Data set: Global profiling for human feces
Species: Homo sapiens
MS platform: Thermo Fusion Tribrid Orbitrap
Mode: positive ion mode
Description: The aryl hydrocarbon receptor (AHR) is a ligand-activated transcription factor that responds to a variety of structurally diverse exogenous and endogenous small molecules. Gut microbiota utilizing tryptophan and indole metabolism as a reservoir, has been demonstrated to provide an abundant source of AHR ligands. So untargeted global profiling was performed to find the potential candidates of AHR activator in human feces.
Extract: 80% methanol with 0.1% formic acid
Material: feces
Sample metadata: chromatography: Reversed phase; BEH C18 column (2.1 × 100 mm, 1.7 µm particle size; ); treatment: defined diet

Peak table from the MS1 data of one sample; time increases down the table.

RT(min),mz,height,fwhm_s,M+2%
1.48,198.087,3.4e5,14,-
1.48,143.034,3.0e5,80,-
1.48,275.160,2.6e5,12,-
1.50,142.123,9.7e5,9,-
1.50,247.129,8.9e5,14,-
1.50,287.081,8.8e5,4,-
1.50,143.118,6.6e5,12,-
1.50,287.160,5.7e5,7,-
1.50,342.155,4.2e5,20,-
1.50,196.108,3.8e5,5,-
1.50,143.082,3.1e5,19,-
1.50,173.092,2.2e5,16,-
1.52,216.160,1.2e6,5,-
1.52,226.119,1.1e6,6,-
1.52,200.121,1.0e6,5,-
1.52,258.145,8.8e5,17,-
1.52,170.118,5.3e5,36,-
1.52,226.155,5.1e5,7,-
1.52,276.108,4.7e5,9,-
1.52,312.144,4.1e5,12,-
1.52,157.061,3.4e5,10,-
1.52,201.087,3.4e5,6,-
1.52,176.107,3.3e5,7,-
1.52,157.050,2.7e5,32,-
1.52,246.097,2.2e5,17,-
1.52,100.040,1.6e5,54,-
1.54,241.155,1.9e6,6,-
1.54,288.203,1.4e6,6,-
1.54,175.108,1.4e6,6,-
1.54,237.098,1.0e6,5,-
1.54,346.197,9.8e5,4,-
1.54,253.082,8.4e5,5,-
1.54,316.150,7.5e5,13,-
1.54,206.139,4.9e5,6,-
1.54,276.123,4.5e5,5,-
1.54,344.145,3.8e5,15,-
1.54,222.080,2.0e5,8,-
1.54,344.134,1.9e5,9,-
1.54,129.074,1.6e5,113,-
1.56,150.092,1.5e6,9,-
1.56,182.118,8.9e5,9,-
1.56,129.103,6.8e5,10,-
1.56,183.113,6.3e5,17,-
1.56,173.081,5.6e5,7,-
1.56,201.123,5.1e5,16,-
1.56,222.076,4.7e5,9,-
1.56,238.119,4.5e5,12,-
1.56,218.081,3.8e5,5,-
1.56,281.113,3.3e5,14,-
1.59,233.150,2.0e6,7,-
1.59,166.050,1.3e6,6,-
1.59,483.198,6.7e5,6,-
1.59,237.124,6.1e5,13,-
1.59,267.098,5.3e5,4,-
1.59,206.081,5.0e5,7,-
1.59,146.027,4.4e5,10,-
1.59,148.040,2.6e5,5,-
1.59,147.065,1.8e5,15,-
1.60,152.107,1.4e6,6,-
1.60,154.123,9.8e5,217,-
1.60,172.133,8.7e5,23,-
1.60,156.113,8.2e5,3,-
1.60,259.075,7.6e5,6,-
1.60,314.135,2.0e5,18,-
1.62,211.108,1.3e6,6,-
1.62,140.082,8.4e5,5,-
1.62,159.077,5.9e5,9,-
1.62,223.144,4.2e5,7,-
1.64,240.134,1.6e6,5,-
1.64,153.041,1.4e6,5,-
1.64,227.150,6.8e5,4,-
1.64,202.086,3.8e5,5,-
1.64,270.145,3.7e5,11,-
1.64,347.156,3.6e5,5,-
1.64,218.118,3.3e5,7,-
1.64,317.171,2.6e5,8,-
1.64,99.056,1.7e5,85,-
1.64,255.098,1.7e5,7,-
1.64,176.071,1.7e5,47,-
1.66,209.129,1.8e6,6,-
1.66,225.123,1.7e6,6,-
1.66,180.136,1.1e6,6,-
1.66,298.140,8.4e5,17,-
1.66,265.122,6.6e5,8,-
1.66,208.133,5.4e5,11,-
1.66,288.087,5.4e5,5,-
1.66,147.048,5.4e5,5,-
1.66,239.103,3.8e5,27,-
1.66,183.051,3.4e5,5,-
1.66,100.112,2.8e5,7,-
1.66,264.123,2.8e5,19,-
1.66,253.155,2.6e5,6,-
1.66,241.130,2.3e5,8,-
1.66,231.134,1.8e5,19,-
1.66,304.139,1.5e5,8,-
1.68,184.108,1.9e6,6,-
1.68,204.123,1.5e6,6,-
1.68,154.050,1.4e6,7,-
1.68,240.123,1.1e6,7,-
1.68,228.123,9.1e5,7,-
